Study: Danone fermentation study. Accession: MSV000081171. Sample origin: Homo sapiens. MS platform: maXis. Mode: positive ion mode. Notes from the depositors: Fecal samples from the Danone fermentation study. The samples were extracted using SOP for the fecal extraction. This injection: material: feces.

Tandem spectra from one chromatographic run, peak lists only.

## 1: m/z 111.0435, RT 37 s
"m/z","intensidad"
"87.0027","15"
"96.0115","15"
"97.0106","8"
"98.0138","5"
"111.0422","100"

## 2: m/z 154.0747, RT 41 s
"m/z","intensidad"
"95.0492","15"
"104.9820","7"
"105.0400","6"
"109.0653","10"
"113.1017","9"
"113.9440","7"
"113.9614","12"
"114.0397","13"
"116.0035","5"
"118.0886","5"
"121.0521","8"
"122.0423","12"
"125.0174","6"
"131.0346","8"
"131.0579","8"
"131.9750","6"
"133.0171","15"
"133.0620","10"
"134.0552","14"
"137.0190","7"
"138.0309","7"
"145.0597","9"
"151.0194","6"
"151.0571","7"
"154.0753","100"

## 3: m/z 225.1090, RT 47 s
"m/z","intensidad"
"105.0343","13"
"109.0749","5"
"111.0789","7"
"131.0288","8"
"134.0579","5"
"137.0610","5"
"143.9647","5"
"152.1029","7"
"153.0379","6"
"155.9765","5"
"160.1075","11"
"161.0489","7"
"177.1278","6"
"181.0761","5"
"182.9888","7"
"183.9169","7"
"186.9717","7"
"193.0731","9"
"193.2004","6"
"195.1393","5"
"199.0247","6"
"202.9880","7"
"203.0266","5"
"205.1122","8"
"206.0686","6"
"207.1122","6"
"214.0463","6"
"225.1096","100"

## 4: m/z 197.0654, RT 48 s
"m/z","intensidad"
"85.0274","6"
"91.0430","7"
"116.9995","5"
"121.0291","14"
"124.0757","5"
"134.0666","13"
"140.0471","5"
"141.0422","7"
"151.1245","7"
"154.8115","5"
"155.0675","7"
"165.0157","7"
"166.0858","5"
"168.0681","6"
"170.0990","9"
"170.9959","7"
"172.0142","11"
"174.9708","7"
"179.1055","6"
"181.0852","6"
"182.0424","7"
"197.0650","100"

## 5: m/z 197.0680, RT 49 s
"m/z","intensidad"
"79.0546","5"
"111.0822","6"
"121.0282","5"
"137.0601","5"
"141.0446","7"
"150.0913","5"
"153.0501","5"
"154.9415","6"
"154.9651","5"
"165.0435","7"
"169.0434","6"
"172.9444","7"
"176.0707","7"
"182.0595","6"
"183.0453","4"
"192.9851","8"
"197.0680","100"

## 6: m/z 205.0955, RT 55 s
"m/z","intensidad"
"105.0301","5"
"115.0479","4"
"117.0664","5"
"118.0599","6"
"143.0711","9"
"143.1014","5"
"144.0786","24"
"146.0612","32"
"147.0599","6"
"150.0069","5"
"151.0726","7"
"158.0906","5"
"159.0828","6"
"159.0990","6"
"160.0758","6"
"170.0600","6"
"171.0632","6"
"175.0234","6"
"179.1190","9"
"181.0688","6"
"188.0704","100"
"189.0767","5"
"191.0623","5"
"194.0713","7"
"205.0966","13"

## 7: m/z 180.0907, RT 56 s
"m/z","intensidad"
"98.9753","4"
"109.0432","7"
"118.0465","7"
"125.0927","5"
"127.0093","8"
"127.0511","6"
"129.0215","6"
"133.0975","4"
"143.0367","5"
"143.1088","18"
"144.0654","20"
"151.0702","9"
"154.0660","4"
"155.9950","11"
"159.0849","9"
"162.0861","15"
"163.0851","4"
"166.0165","5"
"171.0461","14"
"171.0842","100"
"180.0912","81"

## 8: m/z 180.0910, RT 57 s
"m/z","intensidad"
"100.9905","3"
"108.0853","3"
"116.9970","2"
"118.0457","13"
"120.0874","2"
"124.0518","3"
"127.0050","3"
"135.0504","3"
"138.9597","3"
"143.1050","4"
"143.8784","2"
"144.0655","3"
"144.9791","3"
"145.0162","5"
"147.0363","2"
"153.0798","3"
"155.0380","8"
"155.9759","3"
"157.9694","3"
"158.0927","3"
"159.0288","8"
"159.0702","2"
"162.0830","6"
"165.0546","3"
"171.0855","85"
"173.0419","3"
"175.1670","3"
"180.0904","100"

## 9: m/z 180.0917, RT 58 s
"m/z","intensidad"
"110.0762","8"
"118.0473","17"
"125.0986","11"
"134.0670","7"
"138.0673","7"
"140.9822","5"
"143.1087","4"
"144.1069","6"
"147.0417","5"
"151.0678","7"
"162.0854","8"
"171.0836","90"
"180.0918","100"

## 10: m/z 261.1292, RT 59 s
"m/z","intensidad"
"86.0951","3"
"125.0953","3"
"127.0409","4"
"132.1051","3"
"143.1062","8"
"144.1057","3"
"150.0537","4"
"167.1082","4"
"169.0532","6"
"170.9525","4"
"171.0830","7"
"173.0455","3"
"174.9828","3"
"180.0918","17"
"183.0959","3"
"189.9908","7"
"192.0199","2"
"192.0958","3"
"216.1381","2"
"217.0744","10"
"236.9931","3"
"243.0308","3"
"261.1301","100"

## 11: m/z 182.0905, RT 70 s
"m/z","intensidad"
"115.9653","24"
"123.0442","46"
"131.9738","69"
"136.0768","27"
"136.9793","21"
"137.0606","23"
"141.9585","100"
"142.9651","16"
"155.9663","16"
"159.9670","53"
"162.0797","28"
"165.0533","42"
"165.0943","40"
"168.0360","30"
"177.9851","26"
"182.0870","63"

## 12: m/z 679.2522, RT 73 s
"m/z","intensidad"
"163.0639","3"
"193.0850","3"
"219.0103","3"
"334.7998","3"
"337.1041","61"
"338.0561","3"
"338.1080","13"
"339.1086","3"
"340.9702","4"
"362.0863","4"
"363.0539","4"
"365.1376","100"
"366.1409","23"
"367.1443","6"
"373.0131","3"
"400.1234","5"
"406.0479","3"
"426.0210","4"
"438.8790","4"
"452.1539","3"
"458.4497","3"
"465.1432","3"
"487.0595","4"
"491.9868","5"
"500.7734","4"
"507.9663","4"
"511.4871","3"
"546.3208","3"

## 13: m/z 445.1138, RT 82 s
"m/z","intensidad"
"96.0838","63"
"100.0757","100"
"149.0646","100"
"197.0466","69"
"201.0457","66"
"203.0366","91"
"225.1033","60"
"230.0775","77"
"233.0384","63"
"256.1158","69"
"293.0985","60"
"321.0114","66"
"327.0280","91"
"336.9626","63"
"337.0792","60"
"337.1129","60"
"338.0916","66"
"349.1107","66"
"353.0887","74"
"382.9576","63"
"388.9571","74"
"397.0975","69"
"411.9669","71"
"412.8200","66"
"417.0834","97"
"427.0465","77"
"428.7963","63"
"439.8865","66"

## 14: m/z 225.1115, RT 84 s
"m/z","intensidad"
"105.0361","5"
"126.0527","7"
"147.0794","5"
"150.9833","9"
"162.0907","5"
"165.0578","5"
"165.1275","6"
"172.9567","5"
"173.9884","6"
"177.9779","4"
"184.9706","5"
"194.9730","5"
"202.0289","11"
"207.1057","5"
"207.1362","5"
"207.9873","5"
"208.0999","5"
"208.9795","5"
"209.1463","4"
"211.0278","4"
"222.1848","4"
"225.1093","100"

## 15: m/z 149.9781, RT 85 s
"m/z","intensidad"
"77.0378","22"
"81.0691","20"
"105.0341","100"
"106.0384","35"
"113.9593","18"
"122.0906","21"
"123.0802","30"
"134.9545","25"
"143.1102","25"
"149.9773","69"

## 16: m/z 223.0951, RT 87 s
"m/z","intensidad"
"124.1229","6"
"131.9716","4"
"132.1037","7"
"157.9721","5"
"159.9640","5"
"181.0564","4"
"181.0773","7"
"182.9483","6"
"188.1418","8"
"190.0278","5"
"205.0825","8"
"207.0355","7"
"207.1387","4"
"208.9700","5"
"210.9353","10"
"212.0419","7"
"219.0509","4"
"223.0944","100"

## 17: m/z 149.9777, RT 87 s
"m/z","intensidad"
"78.0429","10"
"89.9383","9"
"105.0342","100"
"118.8632","14"
"122.0194","25"
"130.9967","6"
"132.0069","27"
"134.9530","7"
"135.0529","6"
"146.9706","13"
"149.9809","45"

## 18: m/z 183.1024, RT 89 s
"m/z","intensidad"
"97.9655","5"
"98.9712","6"
"105.0718","5"
"113.9604","6"
"116.9482","6"
"119.0836","9"
"125.0550","7"
"127.0767","7"
"131.9741","26"
"136.0839","6"
"137.0936","6"
"141.9050","6"
"141.9599","57"
"147.0747","5"
"151.0595","9"
"155.1060","11"
"159.9692","30"
"160.9714","6"
"161.1208","6"
"163.1234","8"
"165.0680","6"
"165.0902","32"
"165.1111","10"
"172.9545","9"
"177.9805","4"
"179.9815","6"
"183.1013","100"

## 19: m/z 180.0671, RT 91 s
"m/z","intensidad"
"91.0528","7"
"104.9972","9"
"105.0113","6"
"105.0334","100"
"123.9739","7"
"136.0498","10"
"149.0560","5"
"151.0393","11"
"157.9695","7"
"159.0629","14"
"163.0454","7"

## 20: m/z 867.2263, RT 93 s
"m/z","intensidad"
"123.0471","5"
"139.0409","5"
"155.0712","5"
"187.0775","7"
"197.0303","7"
"207.0590","7"
"257.0519","7"
"276.9108","8"
"291.0904","14"
"292.0877","18"
"293.0312","6"
"301.0789","7"
"339.9879","5"
"369.0026","6"
"383.1394","5"
"403.4012","9"
"423.1286","12"
"423.7631","8"
"445.0017","6"
"445.1088","100"
"446.1143","33"
"653.1335","7"
"664.7083","8"
"707.1182","5"
"716.0692","5"
"717.9313","6"
"752.1206","6"
"793.1345","6"

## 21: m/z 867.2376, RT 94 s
"m/z","intensidad"
"139.0406","5"
"165.0560","7"
"291.0787","27"
"309.0312","9"
"310.1319","5"
"327.0364","5"
"343.0414","6"
"384.7965","9"
"394.0958","6"
"423.1270","8"
"440.7261","6"
"444.0360","6"
"445.1108","100"
"446.1168","20"
"457.0633","7"
"479.1023","12"
"491.9224","6"
"539.4692","8"
"562.0764","6"
"578.0066","6"
"581.1232","6"
"581.7927","5"
"590.0891","6"
"591.9827","5"
"602.1102","5"
"606.5084","5"
"630.7971","9"
"668.1400","5"

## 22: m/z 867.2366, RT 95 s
"m/z","intensidad"
"129.0571","8"
"139.0366","19"
"147.0429","9"
"175.0244","7"
"256.0487","10"
"273.0528","9"
"291.0930","10"
"383.4571","10"
"411.9518","11"
"423.1228","12"
"424.1277","15"
"438.0021","7"
"444.8720","10"
"445.1095","100"
"446.1107","18"
"447.1141","9"
"478.8262","8"
"478.8720","9"
"489.0767","9"
"507.0051","8"
"515.4776","8"
"522.1570","8"
"546.0394","8"
"596.0345","9"
"654.6058","10"
"682.0691","11"
"702.0681","8"
"728.8995","8"

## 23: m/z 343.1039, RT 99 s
"m/z","intensidad"
"98.0639","5"
"105.0340","32"
"130.9999","3"
"147.0214","5"
"163.0429","4"
"163.0742","100"
"163.1429","4"
"164.0807","18"
"181.0558","8"
"182.0525","3"
"182.9894","3"
"183.1046","2"
"196.0930","4"
"200.8566","3"
"224.0741","5"
"228.0934","4"
"232.0798","7"
"238.9345","5"
"246.2840","3"
"254.0713","5"
"256.1101","4"
"264.0258","3"
"277.0536","3"
"283.0311","5"
"292.1620","3"
"300.8668","4"
"302.9949","4"
"325.0939","5"

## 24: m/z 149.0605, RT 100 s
"m/z","intensidad"
"105.0334","18"
"106.0362","2"
"127.9876","2"
"149.0608","100"

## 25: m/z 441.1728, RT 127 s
"m/z","intensidad"
"105.0301","4"
"133.0643","5"
"136.0751","6"
"149.0581","6"
"156.0574","5"
"181.0517","5"
"185.0901","6"
"203.0742","4"
"205.0763","5"
"206.0505","6"
"223.0610","4"
"239.0991","7"
"246.0309","4"
"246.0866","5"
"249.1018","11"
"264.0087","4"
"265.0456","5"
"274.0687","6"
"316.1970","7"
"354.1357","4"
"354.9778","5"
"367.1635","5"
"371.1029","7"
"411.9764","4"
"412.1837","7"
"418.0483","4"
"421.7210","8"
"441.1726","100"

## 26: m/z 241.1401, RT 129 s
"m/z","intensidad"
"81.0699","7"
"99.0305","9"
"107.0859","5"
"118.1031","10"
"135.0992","9"
"150.9946","9"
"171.0450","13"
"171.0970","7"
"181.0159","7"
"193.0538","7"
"194.0497","8"
"202.9552","5"
"205.0462","9"
"205.1210","6"
"221.1157","7"
"223.1147","6"
"241.1441","100"

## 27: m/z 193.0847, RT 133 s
"m/z","intensidad"
"101.9954","9"
"128.0493","10"
"132.0452","6"
"135.0415","9"
"146.0368","8"
"146.0595","100"
"147.0661","9"
"168.9783","8"
"170.9715","8"
"172.0599","10"
"174.0534","39"
"176.1066","11"
"178.9844","13"
"181.0482","9"
"183.0152","12"

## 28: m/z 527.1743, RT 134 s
"m/z","intensidad"
"120.0805","4"
"156.0685","3"
"156.0942","3"
"192.8808","4"
"197.1371","4"
"203.0585","4"
"205.0421","4"
"213.1120","4"
"219.0811","5"
"219.9911","4"
"249.1150","6"
"265.1174","5"
"271.0685","4"
"272.0755","4"
"281.0887","3"
"314.1696","4"
"316.6714","7"
"327.0278","4"
"337.1026","15"
"338.1115","7"
"383.1391","5"
"398.9834","4"
"433.1647","4"
"446.7592","4"
"465.1800","5"
"467.1660","6"
"525.2697","5"
"527.1733","100"

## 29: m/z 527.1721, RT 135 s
"m/z","intensidad"
"109.0359","7"
"182.0955","12"
"194.9987","7"
"212.1371","11"
"238.0730","8"
"249.1095","9"
"253.1349","8"
"262.1033","10"
"283.1519","12"
"289.1243","8"
"326.1017","11"
"336.9717","10"
"337.1058","35"
"337.1769","8"
"337.2051","8"
"338.1099","21"
"367.0380","10"
"379.2590","7"
"383.1436","8"
"393.0886","8"
"399.0952","9"
"414.8616","11"
"468.1376","10"
"468.2315","11"
"508.2353","8"
"520.8057","8"
"525.2216","9"
"527.1730","100"

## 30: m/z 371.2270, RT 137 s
"m/z","intensidad"
"89.0593","68"
"133.0854","60"
"149.0635","5"
"152.0783","4"
"170.0941","4"
"177.1109","41"
"178.0877","4"
"187.1143","5"
"189.1090","4"
"193.1073","4"
"222.0792","5"
"223.1536","6"
"225.1265","5"
"244.1331","5"
"267.0551","4"
"283.1828","6"
"298.2346","5"
"303.1927","4"
"308.1320","5"
"310.1797","4"
"325.1002","4"
"325.1584","4"
"329.2043","4"
"353.2200","5"
"356.1988","4"
"369.1345","7"
"369.1964","9"
"371.2303","100"

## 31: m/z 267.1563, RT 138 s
"m/z","intensidad"
"81.0691","3"
"83.0511","2"
"105.0342","2"
"111.0820","2"
"136.0374","2"
"155.0312","3"
"159.0837","3"
"160.9943","2"
"162.0416","2"
"163.0805","3"
"167.9209","4"
"173.0930","3"
"181.0753","2"
"187.0800","2"
"191.1017","2"
"197.0104","4"
"200.0551","3"
"203.1481","2"
"206.9850","2"
"209.1172","4"
"213.1086","2"
"215.1043","2"
"223.1572","2"
"249.1094","3"
"251.1726","3"
"257.0995","2"
"264.0543","2"
"267.1552","100"

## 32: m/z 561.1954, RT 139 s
"m/z","intensidad"
"123.0413","3"
"160.9903","5"
"213.0367","3"
"235.0356","4"
"243.0075","4"
"249.1101","3"
"251.1359","9"
"283.1535","4"
"308.1298","3"
"316.1296","4"
"319.2281","4"
"320.1013","4"
"323.1433","4"
"337.1059","15"
"345.0967","4"
"349.1449","4"
"349.1786","3"
"361.0925","4"
"363.2151","4"
"365.1210","3"
"371.1100","4"
"399.1431","10"
"400.1563","4"
"463.2672","4"
"477.7160","6"
"480.3125","5"
"544.2395","4"
"561.1903","100"

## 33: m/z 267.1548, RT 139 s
"m/z","intensidad"
"95.0848","8"
"117.0006","10"
"119.0842","10"
"131.0838","6"
"147.0780","8"
"169.0918","8"
"170.0754","10"
"178.8371","10"
"181.0179","8"
"181.1336","15"
"186.9467","8"
"187.0819","11"
"189.0834","13"
"201.0816","8"
"205.0838","15"
"205.1354","13"
"209.1069","9"
"215.0189","8"
"223.0862","10"
"237.1160","7"
"248.0898","8"
"249.1093","16"
"249.1977","10"
"249.9988","9"
"251.1317","15"
"252.0628","8"
"259.1320","7"
"267.1588","100"

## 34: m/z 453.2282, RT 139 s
"m/z","intensidad"
"155.1178","5"
"173.0581","6"
"173.1278","6"
"202.0514","7"
"207.0116","5"
"214.1207","5"
"232.1064","7"
"241.0408","6"
"254.1433","6"
"257.0588","6"
"265.0979","8"
"285.0886","10"
"299.0653","8"
"305.1298","5"
"311.1104","6"
"329.1078","6"
"332.1677","6"
"341.0881","5"
"354.0396","5"
"365.0663","7"
"435.1419","5"
"435.2209","23"
"436.2220","13"
"437.0942","5"
"444.1862","5"
"450.2894","6"
"451.2614","6"
"453.2305","100"

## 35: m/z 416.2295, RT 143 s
"m/z","intensidad"
"95.0878","8"
"102.0578","8"
"115.0406","16"
"123.1159","25"
"149.0622","9"
"159.0669","16"
"161.0676","9"
"162.0000","9"
"175.0782","9"
"177.1208","9"
"181.0533","11"
"192.1428","8"
"195.0802","7"
"205.1227","9"
"216.1225","77"
"233.0775","10"
"241.1141","8"
"242.1395","10"
"246.0819","8"
"249.0812","7"
"250.9865","7"
"251.0632","7"
"272.0788","7"
"296.0813","7"
"298.2054","13"
"314.2118","7"
"351.1988","7"
"416.2321","100"

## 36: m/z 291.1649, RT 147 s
"m/z","intensidad"
"85.0825","9"
"86.0975","7"
"113.0637","8"
"118.0485","6"
"131.1231","8"
"157.1064","10"
"158.1110","13"
"175.0363","6"
"209.1179","6"
"221.1402","7"
"222.2150","6"
"224.0780","10"
"227.9858","8"
"230.0901","6"
"231.0534","7"
"235.0790","9"
"241.0053","6"
"245.1015","8"
"247.0581","7"
"255.1295","18"
"256.0974","9"
"262.1376","6"
"274.1631","8"
"275.1071","8"
"277.0874","15"
"278.0603","8"
"281.0816","19"
"291.1661","100"

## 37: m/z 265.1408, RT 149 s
"m/z","intensidad"
"105.0352","8"
"149.0619","11"
"150.0940","3"
"151.0886","4"
"164.1086","4"
"168.0859","5"
"178.9992","6"
"184.1132","5"
"185.1119","6"
"186.1430","3"
"193.0986","5"
"197.0112","8"
"207.0999","57"
"208.1041","3"
"209.1138","4"
"215.0233","4"
"216.0500","4"
"227.1713","3"
"229.0762","4"
"232.8355","7"
"233.2373","7"
"234.0896","4"
"246.1605","6"
"247.0047","4"
"247.0956","5"
"249.0539","6"
"249.2551","5"
"265.1390","100"

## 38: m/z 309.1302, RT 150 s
"m/z","intensidad"
"96.0869","7"
"120.0717","7"
"125.0546","7"
"127.0443","7"
"130.0653","8"
"135.0459","7"
"155.1017","6"
"165.0882","6"
"169.0572","7"
"185.0732","9"
"189.0802","11"
"195.0550","6"
"200.0903","7"
"205.9861","7"
"208.0270","7"
"211.2700","10"
"227.1384","11"
"234.0888","7"
"235.0953","7"
"251.0112","7"
"261.0801","6"
"264.8364","8"
"276.0293","9"
"293.2039","6"
"307.0826","12"
"307.1150","10"
"307.1572","22"
"309.1345","100"

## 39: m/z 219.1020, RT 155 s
"m/z","intensidad"
"81.0316","5"
"105.0312","8"
"115.0584","5"
"128.0662","4"
"157.0600","12"
"158.0709","4"
"160.9964","5"
"166.9497","5"
"167.0073","4"
"169.0351","5"
"173.0655","6"
"174.0657","16"
"175.0702","4"
"182.9124","4"
"185.0526","5"
"187.0783","5"
"187.1314","8"
"189.0886","11"
"190.0919","7"
"190.9472","5"
"194.0693","5"
"195.0539","22"
"197.0106","14"
"201.1107","5"
"204.0556","18"
"206.0339","5"
"215.0239","12"
"219.1002","100"

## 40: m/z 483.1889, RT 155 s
"m/z","intensidad"
"127.0370","6"
"137.0592","7"
"144.0582","6"
"145.0476","11"
"153.1258","24"
"166.0605","7"
"167.0721","16"
"181.0498","7"
"204.1386","7"
"208.8136","7"
"215.0343","6"
"227.0588","6"
"229.0818","7"
"251.1239","7"
"267.1584","23"
"277.0448","7"
"284.1649","6"
"309.0923","7"
"339.1311","7"
"351.1357","7"
"362.1341","8"
"387.0762","9"
"404.8165","8"
"439.2126","7"
"442.2384","6"
"452.5365","6"
"468.2441","6"
"481.2621","100"

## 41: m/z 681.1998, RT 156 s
"m/z","intensidad"
"126.0904","4"
"152.0434","4"
"171.2229","3"
"249.1129","6"
"267.1112","3"
"297.0992","4"
"323.1511","4"
"325.1728","3"
"337.1034","48"
"338.1077","14"
"342.1754","4"
"349.1263","4"
"349.1706","4"
"350.2149","3"
"363.1130","4"
"364.3612","4"
"365.1371","100"
"366.1403","24"
"366.1962","4"
"406.0922","3"
"452.1241","4"
"499.2217","4"
"518.2498","3"
"519.1417","17"
"535.1417","6"
"581.2201","4"
"659.5634","4"
"681.1970","59"

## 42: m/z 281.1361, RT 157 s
"m/z","intensidad"
"86.0972","2"
"132.0860","3"
"139.0364","4"
"156.0103","3"
"159.0816","3"
"165.0882","4"
"166.1323","3"
"167.1451","3"
"182.0043","3"
"185.1341","2"
"187.0402","3"
"197.0079","3"
"209.0561","2"
"211.0293","2"
"215.0596","3"
"219.1355","3"
"239.0271","3"
"245.2279","3"
"249.0749","3"
"251.0959","3"
"251.1302","19"
"263.1391","2"
"263.2126","2"
"264.1802","4"
"266.1370","2"
"274.1595","4"
"279.1246","4"
"281.1361","100"

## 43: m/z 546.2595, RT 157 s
"m/z","intensidad"
"102.0660","9"
"136.0343","7"
"147.0749","7"
"167.0704","9"
"192.0381","8"
"199.0732","7"
"227.1557","8"
"233.0781","19"
"235.1185","7"
"267.1544","8"
"277.1095","7"
"279.1734","7"
"283.1476","16"
"312.1544","13"
"320.0900","15"
"323.1373","15"
"335.0791","10"
"337.1042","100"
"338.1095","15"
"406.8639","9"
"415.1743","12"
"423.1509","11"
"433.1738","15"
"445.2082","10"
"500.2490","13"
"511.3152","7"
"543.2579","10"
"546.2647","71"

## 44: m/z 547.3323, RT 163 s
"m/z","intensidad"
"87.0434","8"
"89.0588","83"
"133.0865","90"
"134.0917","5"
"161.1160","7"
"174.1006","5"
"175.0952","7"
"177.1135","66"
"181.0478","11"
"221.1384","20"
"222.1401","6"
"233.0783","6"
"249.1188","5"
"263.1497","5"
"265.1627","8"
"283.1765","12"
"309.1830","5"
"337.1095","34"
"353.2172","11"
"354.2192","7"
"371.2349","6"
"415.2530","6"
"446.0351","5"
"503.3049","10"
"504.3123","5"
"545.1268","7"
"545.2065","20"
"547.3293","100"

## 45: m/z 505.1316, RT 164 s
"m/z","intensidad"
"138.0303","9"
"162.0334","13"
"173.0579","10"
"178.9739","9"
"191.1234","11"
"209.1585","13"
"223.0808","9"
"240.1622","9"
"249.1160","11"
"251.0786","10"
"251.1250","12"
"263.0548","9"
"267.1567","9"
"277.1068","16"
"281.1294","18"
"311.0905","12"
"330.2065","9"
"335.0829","8"
"358.0465","9"
"365.0854","11"
"376.1495","11"
"429.1339","8"
"442.1502","9"
"489.1982","10"
"503.1642","15"
"503.2095","12"
"503.2916","12"
"505.1366","100"

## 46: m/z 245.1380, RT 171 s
"m/z","intensidad"
"83.0844","6"
"95.0849","4"
"97.1007","27"
"103.0519","5"
"105.0347","4"
"125.0978","15"
"126.0989","4"
"143.1090","7"
"146.0401","3"
"152.0388","4"
"155.0497","22"
"170.0628","10"
"171.1012","8"
"173.0578","5"
"183.0432","9"
"183.1001","5"
"183.1395","3"
"186.1370","5"
"189.1118","25"
"199.0373","10"
"205.0629","6"
"212.1746","3"
"226.1458","5"
"227.0302","6"
"227.1296","23"
"228.1328","4"
"233.0751","3"
"245.1359","100"

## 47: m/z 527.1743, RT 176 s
"m/z","intensidad"
"127.0410","3"
"140.0478","2"
"153.0543","3"
"155.0685","6"
"171.0659","2"
"172.0409","2"
"181.0495","100"
"182.0536","15"
"185.0800","22"
"186.0872","3"
"199.0586","9"
"211.0977","3"
"296.1018","2"
"297.1010","2"
"325.0936","3"
"326.0999","3"
"337.1021","17"
"338.1181","4"
"339.1032","4"
"343.0443","2"
"343.1011","20"
"343.1374","3"
"359.1839","3"
"361.1334","3"
"377.2744","2"
"431.1379","3"
"432.1787","3"
"525.2316","3"

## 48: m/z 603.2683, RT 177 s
"m/z","intensidad"
"209.0486","4"
"227.0597","15"
"245.0695","29"
"246.0724","4"
"263.0799","48"
"264.0848","4"
"415.0944","3"
"415.1639","100"
"416.1666","20"
"417.1704","4"
"433.1823","5"

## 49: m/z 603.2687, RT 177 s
"m/z","intensidad"
"181.0489","12"
"189.0449","4"
"202.0620","4"
"204.0784","5"
"227.0608","11"
"245.0680","20"
"261.1080","4"
"263.0834","30"
"263.1285","5"
"291.1523","5"
"308.0684","4"
"313.1367","4"
"337.1041","13"
"359.1130","4"
"365.1418","8"
"393.1759","4"
"395.1772","4"
"413.1273","4"
"415.1643","100"
"416.1638","23"
"416.2274","4"
"417.1706","6"
"418.1645","4"
"433.1724","5"
"462.1747","5"
"569.2084","5"
"570.1914","5"
"601.2939","5"

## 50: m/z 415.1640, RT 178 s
"m/z","intensidad"
"121.0805","7"
"127.0398","9"
"139.0727","7"
"147.0405","11"
"153.0226","12"
"163.0403","24"
"163.0763","14"
"184.1160","8"
"197.0468","8"
"207.0558","15"
"211.0942","7"
"226.1225","9"
"227.0597","18"
"245.0680","42"
"245.1925","8"
"246.0767","14"
"259.0340","9"
"261.0478","11"
"261.0898","11"
"263.0792","47"
"269.0482","9"
"269.1038","9"
"316.1378","8"
"322.1651","10"
"387.0733","9"
"413.1751","16"
"413.2140","13"
"415.1617","100"

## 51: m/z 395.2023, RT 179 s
"m/z","intensidad"
"106.0749","4"
"120.0786","5"
"121.0287","4"
"127.1183","5"
"133.0973","6"
"161.0671","7"
"173.0777","6"
"181.0841","5"
"191.1125","5"
"192.0703","4"
"193.1238","5"
"202.0666","5"
"202.0960","5"
"225.1559","4"
"245.0567","6"
"253.1361","5"
"269.0792","5"
"272.1236","6"
"297.1634","4"
"315.1471","6"
"319.1427","6"
"332.1852","5"
"371.2001","8"
"377.2501","6"
"384.0877","5"
"393.1638","6"
"393.2043","10"
"395.2041","100"
